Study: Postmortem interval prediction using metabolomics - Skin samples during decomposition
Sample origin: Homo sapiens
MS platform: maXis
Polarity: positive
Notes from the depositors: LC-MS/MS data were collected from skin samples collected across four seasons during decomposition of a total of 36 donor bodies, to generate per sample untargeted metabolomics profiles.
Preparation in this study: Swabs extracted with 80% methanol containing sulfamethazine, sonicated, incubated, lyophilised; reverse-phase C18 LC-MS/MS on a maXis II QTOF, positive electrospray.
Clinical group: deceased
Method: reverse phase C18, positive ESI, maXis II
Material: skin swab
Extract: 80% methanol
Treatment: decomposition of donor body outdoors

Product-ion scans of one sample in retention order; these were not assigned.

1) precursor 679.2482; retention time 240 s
strong (>30%): 365.1345 337.1005
medium (5-30%): 366.1354 338.1041 339.1050
weak (<5%): 367.1479 366.0494 131.0850 195.0732 123.0782 309.1654 173.0909 175.1144 204.1047 279.1639 375.2389 677.2148 304.1416

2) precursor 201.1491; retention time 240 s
strong (>30%): 201.1460 176.9638 158.9208 98.1051 183.1225 136.1133 137.1316 182.0670 95.0893 107.0858 171.0315

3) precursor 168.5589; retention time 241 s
strong (>30%): 105.0314
medium (5-30%): 135.9536 99.0370 115.0043 90.9466 106.0376 133.0097 141.0500 95.0854 131.0788

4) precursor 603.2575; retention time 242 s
strong (>30%): 365.1341
medium (5-30%): 261.1062 366.1334 367.1397
weak (<5%): 262.1106 261.0669 367.0833 173.0993 261.0282 243.1001 99.0601 215.0184 262.0844 361.1427 366.0524 385.0994 559.3210 263.0460

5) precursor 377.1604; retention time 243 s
strong (>30%): 295.0868 149.0602 258.0973 105.0365 375.2016 359.2354 197.0153 160.9792 178.9982 246.1160 313.0690 198.0183 211.1432 239.1692 317.1969 357.2255 140.0681 326.2085

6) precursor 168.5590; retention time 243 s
strong (>30%): 105.0321
medium (5-30%): 151.0354 143.0762 164.9796 163.0579 151.0827 135.0063 128.9673 113.9648

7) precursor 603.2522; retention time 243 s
strong (>30%): 365.1353 261.1075
medium (5-30%): 366.1412 367.1451
weak (<5%): 365.0306 349.1916 262.1181 207.1073 289.1394 366.0345 267.0952 219.1549 512.2686 419.2212 229.1453 331.1843 295.0700 355.0569

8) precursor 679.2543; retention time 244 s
strong (>30%): 365.1322 337.1045
medium (5-30%): 366.1333 338.1029 167.0978 367.1559 261.1168 308.1538 677.3173 441.1848 339.1049 363.1742 365.1861 271.1133 477.2074 185.1047 261.0131 397.2607

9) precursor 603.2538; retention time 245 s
strong (>30%): 365.1316
medium (5-30%): 261.1069 366.1350 367.2036 262.1093
weak (<5%): 365.1843 367.1476 363.1744 367.0946 213.1480 385.1943 111.0875 174.1312 339.1221 321.1740 430.1858 81.0363 345.0993

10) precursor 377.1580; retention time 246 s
strong (>30%): 258.0988 295.0838 313.0941
medium (5-30%): 178.9995 197.0096 105.0336 160.9892 259.0996 215.0218 314.0990 277.0629 197.0844 209.0580 198.0099 214.9909 191.0542 289.1320 199.0164

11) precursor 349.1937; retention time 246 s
strong (>30%): 163.0638 117.0876 157.0717 167.0668 333.1196 216.1834 223.1398 131.0699 293.2011 239.1288 249.1516 123.0774 259.1918 347.1971 305.0899 227.1213 315.0971 99.0868

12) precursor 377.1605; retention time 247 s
strong (>30%): 258.0989
medium (5-30%): 313.0940 295.0836 178.9988 197.0846 215.0164 160.9847 277.0667 375.1819 231.0889 197.0027 218.0869 359.2158 260.1016 343.2338 105.0330 319.0574 198.0212
